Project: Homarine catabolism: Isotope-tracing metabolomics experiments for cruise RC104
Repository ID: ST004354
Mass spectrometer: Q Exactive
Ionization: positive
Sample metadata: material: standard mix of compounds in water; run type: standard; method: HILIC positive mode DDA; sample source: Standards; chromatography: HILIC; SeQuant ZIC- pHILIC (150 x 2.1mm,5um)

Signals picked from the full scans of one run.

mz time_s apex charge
162.111 20 6.8e3 -
125.090 24 6.6e3 -
195.123 45 7.6e3 -
214.109 56 8.6e3 -
213.095 63 1.1e4 -
83.056 68 1.5e4 -
165.068 71 2.0e4 -
540.374 74 1.1e4 -
165.070 78 9.3e3 -
592.174 81 2.9e4 1
564.142 81 2.0e4 -
387.180 84 7.9e3 -
242.223 89 2.6e4 -
370.135 89 1.7e4 -
265.056 89 1.4e4 -
415.091 89 1.3e4 -
264.159 89 7.3e3 -
459.055 90 2.1e4 -
133.032 90 1.2e4 -
318.155 90 9.6e3 -
453.047 90 6.6e3 -
177.055 91 3.5e4 -
205.143 91 3.0e4 -
222.170 91 2.9e4 -
291.180 91 1.9e4 -
307.096 91 8.7e3 -
305.170 91 6.9e3 -
276.144 93 2.8e4 -
394.243 93 2.3e4 -
336.238 93 2.0e4 -
204.123 93 2.0e4 -
206.102 93 1.9e4 -
262.128 93 1.7e4 -
408.223 93 1.2e4 -
231.123 93 1.2e4 -
247.154 93 8.1e3 -
306.191 94 3.5e4 -
335.206 94 3.2e4 -
356.156 94 2.7e4 -
236.149 94 2.5e4 -
187.096 94 1.6e4 -
218.139 94 1.3e4 -
238.211 94 9.2e3 -
217.159 96 3.2e4 -
266.242 96 2.8e4 -
338.181 96 2.6e4 -
366.176 96 2.1e4 -
404.207 96 1.9e4 -
150.027 96 1.6e4 -
222.133 96 1.6e4 -
89.060 96 1.5e4 -
191.118 96 1.3e4 -
201.112 96 1.0e4 -
155.070 96 8.8e3 -
97.065 96 7.5e3 -
262.217 96 7.3e3 -
71.050 97 3.4e4 -
252.217 97 3.0e4 -
322.222 97 2.1e4 -
165.195 97 1.9e4 -
261.133 97 1.7e4 -
268.154 97 1.5e4 -
129.091 97 1.4e4 -
394.207 99 2.9e4 -
84.058 99 2.7e4 -
348.201 99 2.5e4 -
175.179 99 1.9e4 -
378.176 99 1.7e4 -
338.217 99 1.6e4 -
190.050 99 1.4e4 -
378.212 99 1.3e4 -
111.081 99 1.1e4 -
200.128 99 9.6e3 -
274.165 99 9.5e3 -
422.265 99 8.6e3 -
350.217 99 8.2e3 -
353.200 99 7.8e3 -
346.222 99 7.8e3 -
120.081 99 7.1e3 -
245.113 100 2.2e4 -
145.122 100 1.2e4 -
277.154 100 1.2e4 -
254.136 100 1.1e4 -
406.207 100 9.5e3 -
83.101 100 8.2e3 -
392.228 100 7.3e3 -
216.123 101 3.1e4 -
151.179 101 2.3e4 -
285.131 101 2.1e4 -
377.192 101 1.9e4 -
197.165 101 1.8e4 -
285.140 101 1.4e4 -
321.202 101 1.2e4 -
340.233 101 1.0e4 -
247.180 101 9.1e3 -
147.080 101 7.7e3 -
147.102 101 7.3e3 -
181.163 101 7.1e3 -
380.191 103 2.8e4 -
279.093 103 1.5e4 -
123.117 103 1.4e4 -
332.170 103 9.1e3 -
306.155 104 3.6e4 -
218.110 104 2.9e4 -
158.081 104 2.7e4 -
334.186 104 2.4e4 -
157.134 104 2.1e4 -
151.112 104 8.6e3 -
117.074 104 8.1e3 -
247.137 104 6.8e3 -
183.102 104 6.7e3 -
241.133 105 1.1e4 -
290.196 105 1.0e4 -
82.066 105 9.9e3 -
352.160 105 8.9e3 -
243.084 107 1.4e4 -
278.196 107 1.2e4 -
340.175 107 1.2e4 -
230.175 107 8.8e3 -
336.201 107 7.9e3 -
149.117 107 7.7e3 -
136.157 108 3.5e4 -
363.176 108 1.6e4 -
249.133 108 1.2e4 -
282.131 108 1.1e4 -
136.062 108 1.0e4 -
438.260 108 1.0e4 -
324.180 108 9.1e3 -
274.201 108 8.9e3 -
259.169 108 8.1e3 -
140.011 108 7.4e3 -
169.086 108 7.1e3 -
148.097 110 3.6e4 -
95.086 110 3.5e4 -
182.221 110 2.1e4 -
232.154 110 1.7e4 -
307.186 110 1.6e4 -
150.112 110 1.5e4 -
246.170 110 1.4e4 -
276.181 110 1.3e4 -
107.086 110 1.0e4 -
158.118 110 8.2e3 -
299.062 111 1.2e4 -
271.058 111 1.2e4 -
344.119 111 1.1e4 -
300.093 111 1.1e4 -
148.039 111 8.1e3 -
229.171 112 2.7e4 -
343.004 112 1.6e4 -
256.087 112 1.2e4 -
276.159 112 1.2e4 -
127.075 112 9.5e3 -
176.107 112 8.7e3 -
277.066 112 7.5e3 -
259.117 112 7.4e3 -
209.154 112 7.1e3 -
84.058 114 2.9e4 -
310.186 114 1.7e4 -
229.107 114 1.1e4 -
126.091 114 9.6e3 -
60.058 114 9.2e3 -
333.165 115 2.0e4 -
247.117 115 1.3e4 -
241.104 115 1.2e4 -
179.118 115 1.0e4 -
329.026 115 9.9e3 -
111.039 115 9.3e3 -
349.012 115 9.0e3 -
300.201 115 9.0e3 -
187.144 115 8.6e3 -
412.008 117 2.3e4 -
128.107 117 2.2e4 -
197.117 117 1.5e4 -
396.395 117 9.3e3 -
125.096 117 8.8e3 -
172.133 117 8.1e3 -
143.107 118 1.7e4 -
216.096 118 1.1e4 -
268.115 118 9.4e3 -
236.073 118 8.7e3 -
344.228 118 8.6e3 -
86.097 118 7.7e3 -
344.299 118 7.2e3 -
199.169 118 6.9e3 -
362.181 119 3.3e4 -
297.094 119 2.2e4 -
112.062 119 1.4e4 -
538.118 119 8.8e3 -
181.163 119 7.6e3 -
240.232 119 7.3e3 -
140.107 119 7.1e3 -
134.081 121 2.9e4 -
248.095 121 2.2e4 -
136.097 121 1.5e4 -
239.149 121 1.2e4 -
114.055 121 1.2e4 -
167.107 121 1.1e4 -
228.123 121 1.0e4 -
226.180 122 2.5e4 -
166.050 122 9.9e3 -
